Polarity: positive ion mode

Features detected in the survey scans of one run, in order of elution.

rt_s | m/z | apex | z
443 | 186.956 | 4.1e1 | -
444 | 473.110 | 3.2e1 | -
444 | 127.043 | 2.4e1 | -
445 | 396.207 | 4.9e1 | -
446 | 158.008 | 3.2e1 | -
446 | 112.020 | 3.0e1 | -
448 | 111.992 | 1.9e1 | -
448 | 100.515 | 1.6e1 | -
449 | 110.024 | 2.8e1 | -
449 | 130.008 | 1.9e1 | -
450 | 115.971 | 2.1e1 | -
451 | 294.116 | 4.2e1 | -
451 | 141.962 | 3.6e1 | -
451 | 238.064 | 4.5e1 | -
451 | 251.120 | 2.9e1 | -
451 | 279.079 | 2.3e1 | -
451 | 111.988 | 2.0e1 | -
452 | 283.055 | 5.5e1 | -
452 | 183.138 | 2.9e1 | -
453 | 617.257 | 2.7e1 | -
453 | 123.121 | 2.4e1 | -
454 | 384.146 | 2.0e1 | -
454 | 996.382 | 1.5e1 | -
454 | 369.190 | 7.0e1 | -
454 | 348.264 | 5.6e1 | -
455 | 720.370 | 8.3e1 | -
455 | 133.105 | 5.5e1 | -
455 | 1099.467 | 3.2e1 | -
455 | 597.277 | 2.6e1 | -
455 | 330.247 | 1.6e1 | -
455 | 1103.478 | 1.5e1 | -
455 | 376.289 | 8.2e1 | -
455 | 167.144 | 5.2e1 | -
455 | 389.144 | 4.4e1 | -
455 | 1045.557 | 4.3e1 | -
455 | 313.222 | 3.8e1 | -
455 | 308.078 | 3.5e1 | -
455 | 589.404 | 3.2e1 | -
455 | 661.435 | 2.7e1 | -
455 | 253.067 | 2.1e1 | -
455 | 667.379 | 1.5e1 | -
456 | 1097.471 | 6.9e1 | -
456 | 607.415 | 6.5e1 | 1
456 | 151.112 | 5.0e1 | -
456 | 596.259 | 3.9e1 | -
456 | 1100.486 | 3.6e1 | -
456 | 1068.498 | 2.4e1 | 1
456 | 1098.457 | 6.0e1 | -
456 | 362.274 | 5.5e1 | -
456 | 710.351 | 4.6e1 | 1
456 | 308.082 | 3.1e1 | -
456 | 722.358 | 2.8e1 | -
457 | 713.363 | 7.8e1 | -
457 | 625.427 | 7.1e1 | -
457 | 426.154 | 4.5e1 | -
457 | 696.351 | 3.6e1 | -
457 | 1099.487 | 2.9e1 | -
457 | 178.127 | 1.9e1 | -
458 | 612.262 | 4.4e1 | -
458 | 259.195 | 2.9e1 | -
458 | 125.099 | 2.0e1 | -
458 | 536.256 | 1.8e1 | -
459 | 569.328 | 4.4e1 | -
459 | 601.292 | 5.8e1 | -
459 | 111.986 | 1.6e1 | -
459 | 866.312 | 1.5e1 | -
460 | 269.217 | 6.6e1 | 1
460 | 497.184 | 2.1e1 | -
460 | 535.253 | 5.0e1 | -
460 | 467.241 | 2.9e1 | -
460 | 109.107 | 1.5e1 | -
461 | 237.141 | 6.5e1 | -
461 | 149.139 | 3.0e1 | -
461 | 119.091 | 6.4e1 | -
461 | 198.155 | 3.6e1 | -
461 | 105.074 | 2.8e1 | -
461 | 141.964 | 1.9e1 | -
462 | 749.251 | 4.2e1 | -
462 | 123.084 | 2.1e1 | -
462 | 536.126 | 1.9e1 | -
462 | 721.302 | 1.6e1 | -
462 | 267.102 | 5.7e1 | -
462 | 750.249 | 4.3e1 | -
462 | 452.198 | 4.1e1 | -
462 | 480.200 | 3.7e1 | -
462 | 524.225 | 1.8e1 | -
463 | 133.107 | 5.9e1 | -
463 | 121.107 | 4.8e1 | -
463 | 752.261 | 2.9e1 | -
463 | 277.081 | 2.3e1 | -
463 | 566.266 | 1.8e1 | -
465 | 115.969 | 1.8e1 | -
465 | 139.994 | 1.4e1 | -
467 | 158.008 | 3.1e1 | -
467 | 111.991 | 1.9e1 | -
468 | 171.990 | 1.5e1 | -
469 | 186.956 | 4.6e1 | -
469 | 128.958 | 4.3e1 | -
469 | 159.970 | 1.5e1 | -
470 | 130.012 | 1.5e1 | -
